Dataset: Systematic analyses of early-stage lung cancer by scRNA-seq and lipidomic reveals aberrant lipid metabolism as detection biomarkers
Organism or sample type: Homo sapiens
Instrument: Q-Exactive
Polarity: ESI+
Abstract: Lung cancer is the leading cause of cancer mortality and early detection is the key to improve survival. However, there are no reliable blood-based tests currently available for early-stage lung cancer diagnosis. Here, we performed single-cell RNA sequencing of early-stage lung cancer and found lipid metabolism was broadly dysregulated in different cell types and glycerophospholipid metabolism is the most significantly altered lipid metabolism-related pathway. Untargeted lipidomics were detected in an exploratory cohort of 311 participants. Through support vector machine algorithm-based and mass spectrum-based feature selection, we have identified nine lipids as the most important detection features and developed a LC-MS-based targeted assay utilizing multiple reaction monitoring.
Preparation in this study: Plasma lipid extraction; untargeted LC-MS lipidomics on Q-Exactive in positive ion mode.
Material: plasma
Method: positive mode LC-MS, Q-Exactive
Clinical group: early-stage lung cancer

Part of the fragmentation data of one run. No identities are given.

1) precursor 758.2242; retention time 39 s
299.062(999)
91.058(737)
167.056(539)
359.029(315)
91.930(299)
73.048(289)
184.074(282)
225.043(262)
344.978(260)
503.109(204)
149.045(126)
281.051(113)
239.096(108)
283.030(77)
758.226(74)
295.104(69)
300.064(63)
429.090(58)
250.245(56)
168.053(54)
324.783(54)
118.970(53)
86.097(49)
68.949(44)

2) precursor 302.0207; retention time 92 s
237.050(999)
112.100(471)
302.023(328)
102.092(188)
238.053(118)
70.066(118)
223.033(41)
243.006(40)
90.948(38)
268.997(37)
106.066(36)
114.935(35)
217.028(32)
171.994(29)
116.951(28)
123.117(28)
111.092(26)
59.061(25)
239.056(25)
104.973(23)
171.022(22)
183.072(22)
97.077(21)
118.988(21)
212.025(20)
130.967(20)
157.006(19)
229.823(19)

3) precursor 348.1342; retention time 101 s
88.113(999)
59.061(615)
89.116(41)
138.055(10)

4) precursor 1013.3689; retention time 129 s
517.174(999)
549.200(561)
519.188(302)
518.178(288)
487.164(278)
550.206(84)
520.191(37)
189.031(36)
488.166(33)
195.042(29)
127.016(29)
517.233(18)
219.039(14)
517.254(13)
323.140(12)
91.929(11)

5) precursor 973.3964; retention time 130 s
437.195(999)
438.198(146)
559.196(105)
371.148(33)
340.130(27)
415.176(19)
560.197(19)
91.933(16)
373.130(15)
342.110(12)

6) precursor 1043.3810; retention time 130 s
517.174(999)
549.200(688)
518.177(126)
550.203(86)
127.016(35)
91.928(27)
249.050(26)
517.256(15)
91.934(15)
323.138(13)
517.234(13)
195.042(12)
227.069(10)

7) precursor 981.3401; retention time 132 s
517.174(999)
487.163(414)
518.177(195)
488.167(85)
91.933(50)
195.042(16)
517.254(14)
487.235(13)

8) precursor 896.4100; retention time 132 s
465.182(999)
119.086(481)
433.156(329)
331.133(300)
387.195(194)
83.050(149)
117.011(114)
91.934(104)
466.187(99)
415.213(76)
377.093(72)
135.081(67)
91.928(67)
409.121(65)
175.016(41)
880.511(36)
643.936(35)
530.670(34)
120.089(34)
335.723(33)
434.157(33)
83.089(33)
130.034(32)
94.868(32)
83.993(28)

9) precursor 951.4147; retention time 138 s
437.196(999)
537.212(372)
438.199(133)
340.131(101)
371.149(82)
538.216(79)
341.137(54)
342.110(54)
415.175(54)
373.129(38)
91.928(22)
91.934(20)
343.119(16)
310.121(14)
145.960(12)
303.122(11)
731.654(10)

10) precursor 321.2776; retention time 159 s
209.151(999)
321.276(778)
91.932(143)
210.155(79)
88.113(43)
147.080(23)
139.074(21)
109.102(21)
77.098(20)
159.970(20)
152.144(18)
183.936(18)
149.024(18)
59.939(16)
75.969(16)
67.046(14)

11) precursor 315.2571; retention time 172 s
279.280(999)
315.257(334)
280.282(140)
106.087(37)
91.930(22)
279.248(17)
59.061(15)
88.113(14)
88.076(14)

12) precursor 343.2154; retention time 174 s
59.061(999)
301.142(276)
302.145(129)
91.930(18)
60.065(18)
303.148(17)
89.060(17)
327.203(15)

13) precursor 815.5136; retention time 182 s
815.515(999)
59.061(170)
91.934(103)
91.928(96)
729.402(73)
184.073(52)
473.254(47)
174.144(44)
259.896(43)
455.763(38)

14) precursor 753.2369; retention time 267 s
84.912(999)
753.231(202)
91.932(115)
116.144(40)
727.179(27)
86.097(26)
212.939(20)
59.061(20)
110.128(19)

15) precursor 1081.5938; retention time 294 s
691.315(999)
692.318(240)
91.930(205)
780.650(27)
184.073(26)
134.042(24)
496.088(24)
240.857(21)

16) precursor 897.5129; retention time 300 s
897.514(999)
91.928(187)
184.074(171)
219.175(155)
869.530(118)
634.226(47)
475.508(43)
241.814(41)
292.921(40)
237.201(40)
621.823(39)
173.852(36)

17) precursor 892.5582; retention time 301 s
219.102(999)
259.170(778)
163.039(612)
203.107(177)
745.393(100)
91.930(96)
219.175(53)
220.105(51)
184.073(46)
260.172(42)
541.280(30)
219.081(29)
269.953(28)
73.029(28)
110.983(24)
91.935(23)
161.096(22)

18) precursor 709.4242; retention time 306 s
59.061(999)
259.170(606)
260.174(173)
203.107(130)
91.934(115)
91.928(66)
590.362(42)
88.113(40)
359.422(38)
66.012(29)

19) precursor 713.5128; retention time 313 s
713.514(999)
301.212(195)
59.061(180)
401.245(132)
435.291(78)
475.286(27)
653.288(23)
302.216(22)
315.229(18)
402.251(17)
400.249(16)
163.015(10)
104.993(9)
184.074(9)
60.065(9)
99.027(9)
57.071(8)
457.273(7)
329.098(7)
597.219(7)
91.929(7)
434.293(7)
88.113(6)
436.293(6)
119.086(6)
654.284(6)
541.161(5)

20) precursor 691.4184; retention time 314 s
691.417(999)
184.074(32)
219.174(12)
76.937(10)
91.931(9)
453.299(9)
200.990(9)
634.231(7)
195.042(7)
83.050(6)
59.061(6)
181.027(6)
492.723(6)
441.227(5)

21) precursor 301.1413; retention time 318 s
301.142(999)
106.066(177)
102.092(71)
164.921(63)
91.929(23)
283.173(18)
274.007(18)
91.934(17)
270.101(17)
269.122(16)
54.007(16)
114.027(15)
89.916(15)
57.944(15)

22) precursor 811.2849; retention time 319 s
677.300(999)
811.285(760)
184.074(560)
409.176(559)
678.304(225)
59.061(120)
91.933(114)
621.231(112)
134.993(73)
78.968(71)
762.188(71)
449.315(61)
632.382(61)
803.433(61)
471.136(59)
802.932(58)
323.049(54)
60.082(43)

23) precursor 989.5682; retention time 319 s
659.288(999)
660.289(180)
184.074(169)
353.267(96)
91.928(87)
914.503(77)
91.934(40)
659.176(38)
915.513(35)
626.404(23)
761.466(22)
86.097(19)
124.999(19)
369.385(18)
533.646(18)
173.824(17)

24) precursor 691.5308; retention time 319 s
691.529(999)
59.061(132)
91.930(129)
184.074(45)
413.263(34)
453.298(29)
473.285(28)
272.183(27)
152.861(26)
203.012(24)
61.959(22)

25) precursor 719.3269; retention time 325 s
419.176(999)
189.032(789)
719.326(548)
245.094(408)
241.064(313)
83.050(242)
59.061(112)
231.019(87)
119.026(64)
91.933(63)
113.000(61)
184.074(59)
277.039(52)
57.071(50)
91.928(40)
420.181(39)
323.297(33)
295.939(31)
96.886(30)
270.881(29)
73.029(27)
55.055(26)

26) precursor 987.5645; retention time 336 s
987.562(999)
91.931(182)
184.075(107)
800.235(26)
981.427(25)
889.282(24)
286.248(20)
74.957(19)
86.097(19)
878.133(19)
170.895(17)

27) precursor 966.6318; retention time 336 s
259.170(999)
203.107(174)
260.174(117)
184.073(39)
188.083(29)
637.411(27)
204.110(21)

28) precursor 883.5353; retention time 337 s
883.543(999)
219.174(286)
184.074(264)
91.929(171)
86.097(105)
632.495(61)
83.050(32)
830.554(30)
246.782(27)
93.095(25)
78.016(25)
191.081(24)
196.889(23)
185.882(23)

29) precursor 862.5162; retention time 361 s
184.074(999)
86.097(164)
125.000(125)
862.507(118)
91.932(42)
60.082(30)
613.970(26)
120.008(23)

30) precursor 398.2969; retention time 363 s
59.061(999)
398.295(838)
91.929(467)
91.935(115)
380.387(112)
60.065(87)
234.781(68)

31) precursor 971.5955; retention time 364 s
184.074(999)
897.511(412)
86.097(202)
898.508(79)
91.933(74)
125.000(58)
185.078(44)
869.511(39)
774.682(38)
361.248(35)
463.423(34)
183.780(34)
107.927(32)
90.098(30)
91.928(29)

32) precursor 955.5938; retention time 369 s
955.596(999)
184.074(942)
86.097(235)
91.931(204)
219.175(191)
125.000(61)
637.659(45)
593.740(44)
499.235(38)
259.281(36)
104.107(36)
141.958(34)

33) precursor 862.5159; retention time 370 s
184.074(999)
86.097(174)
862.511(119)
125.001(65)
60.082(49)
91.930(35)
185.076(16)
91.935(10)

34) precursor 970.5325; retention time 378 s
184.074(999)
86.097(247)
970.533(205)
125.000(141)
91.930(46)
185.078(27)
938.588(26)
98.985(18)
578.651(17)
98.965(16)
265.859(16)
313.061(16)
307.032(15)
273.042(15)

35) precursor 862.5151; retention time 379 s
184.074(999)
86.097(166)
862.514(119)
125.000(98)
185.078(33)
60.082(30)
104.108(17)
71.074(13)

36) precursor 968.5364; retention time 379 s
184.074(999)
86.097(181)
259.170(175)
125.000(143)
968.531(135)
260.173(85)
91.930(66)
747.711(21)
203.107(20)
297.793(20)
249.244(19)
595.237(18)
234.024(18)
755.258(18)
811.066(17)
262.910(17)
166.924(17)
552.083(17)
214.261(16)
310.226(16)
249.812(16)
126.959(14)

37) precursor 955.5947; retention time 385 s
955.593(999)
184.074(615)
91.932(144)
86.097(137)
219.176(70)
125.000(69)
369.206(62)
677.402(36)
301.179(33)
703.421(31)
185.078(16)
137.097(15)
98.985(15)

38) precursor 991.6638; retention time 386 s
184.074(999)
86.097(265)
125.000(178)
91.929(127)
859.654(54)
431.833(51)
91.934(47)
544.617(47)
594.732(46)
120.946(44)
84.868(38)

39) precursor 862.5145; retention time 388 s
184.074(999)
86.097(190)
862.513(136)
125.000(88)
60.081(30)
185.076(21)
104.108(10)

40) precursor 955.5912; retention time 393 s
955.592(999)
184.074(217)
219.175(80)
369.205(55)
677.404(54)
86.097(47)
301.179(46)
91.931(40)
443.240(37)
703.422(35)
125.000(28)
427.248(23)
357.206(18)
473.254(18)
259.170(10)
678.410(9)
260.173(7)
185.077(7)
631.401(6)
370.211(6)
165.053(6)
898.521(6)
899.519(5)
647.381(5)
371.221(5)
632.400(5)
706.979(5)

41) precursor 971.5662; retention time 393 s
184.074(999)
971.566(949)
86.097(240)
125.000(128)
185.077(70)
897.521(63)
938.586(43)
107.954(33)
898.516(28)
71.074(27)
219.176(27)
104.108(16)
369.208(15)
91.930(15)
87.100(12)
108.065(12)
107.946(11)
98.985(11)
186.079(10)

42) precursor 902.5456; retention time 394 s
184.074(999)
86.097(218)
902.551(101)
125.000(91)
185.077(37)
71.074(11)
104.108(10)

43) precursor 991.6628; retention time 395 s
184.074(999)
86.097(331)
699.517(212)
125.000(158)
700.521(78)
185.077(63)
954.551(57)
146.982(52)
933.432(43)
71.074(43)
91.932(39)
956.540(27)
104.108(25)
259.169(23)
697.501(21)
737.495(19)
955.571(16)
953.563(15)
924.506(15)
685.497(14)
203.108(13)
429.051(13)
388.910(12)

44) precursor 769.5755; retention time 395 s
769.576(999)
329.243(218)
429.277(168)
463.321(107)
184.073(53)
330.247(39)
503.315(24)
430.282(21)
343.260(20)
163.015(18)
485.306(9)
462.325(9)
429.333(9)
428.282(7)
464.327(7)
59.061(7)
755.595(6)
301.213(6)
86.097(6)
603.311(6)
524.076(6)
371.256(6)
738.652(6)
593.405(5)
88.113(5)
91.931(5)
60.082(5)
226.195(5)

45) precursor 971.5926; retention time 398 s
184.074(999)
971.582(383)
86.097(200)
897.515(155)
125.000(107)
219.175(70)
938.591(64)
898.512(60)
185.077(57)
91.932(45)
915.522(42)
939.584(21)
677.392(18)
869.510(18)
369.206(18)
953.554(16)
896.506(15)
858.453(14)
694.373(13)
443.241(13)
98.985(13)
733.418(12)
715.505(11)
107.955(11)
296.715(10)
108.068(10)
523.187(10)
519.483(10)

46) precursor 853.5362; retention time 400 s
495.232(999)
341.237(308)
246.980(287)
228.969(249)
184.074(156)
496.233(139)
149.012(136)
359.247(97)
91.931(74)
323.226(70)
131.002(61)
342.241(52)
853.545(45)
86.097(24)
477.221(22)
172.954(22)
167.024(20)
786.551(18)
378.285(17)
154.942(16)
513.238(16)
341.303(15)
190.964(13)
210.959(13)
502.935(12)
151.075(12)
147.115(11)

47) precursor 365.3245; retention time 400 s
365.325(999)
99.064(134)
81.053(30)
91.932(19)
291.287(13)
63.043(12)
347.313(12)

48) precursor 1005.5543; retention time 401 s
969.573(999)
970.575(424)
184.074(288)
91.931(120)
86.097(83)
646.302(58)
644.297(51)
645.300(25)
259.169(25)
527.261(24)
125.000(23)
706.372(17)
944.867(14)
382.010(13)
647.301(13)
454.508(13)
443.168(12)
260.171(12)
381.300(12)
104.108(12)
107.843(12)
98.069(10)

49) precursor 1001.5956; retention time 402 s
643.294(999)
644.297(193)
259.170(135)
184.074(51)
381.297(30)
260.173(28)
203.107(27)
86.097(15)

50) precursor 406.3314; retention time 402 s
365.325(999)
366.328(197)
99.063(119)
406.329(49)
364.322(30)
81.053(26)
63.043(16)
360.323(15)
347.314(14)
291.287(13)

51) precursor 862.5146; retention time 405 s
184.074(999)
86.097(203)
862.519(149)
125.000(107)
643.494(57)
60.082(29)
146.982(23)
185.077(21)
104.107(19)
71.074(17)
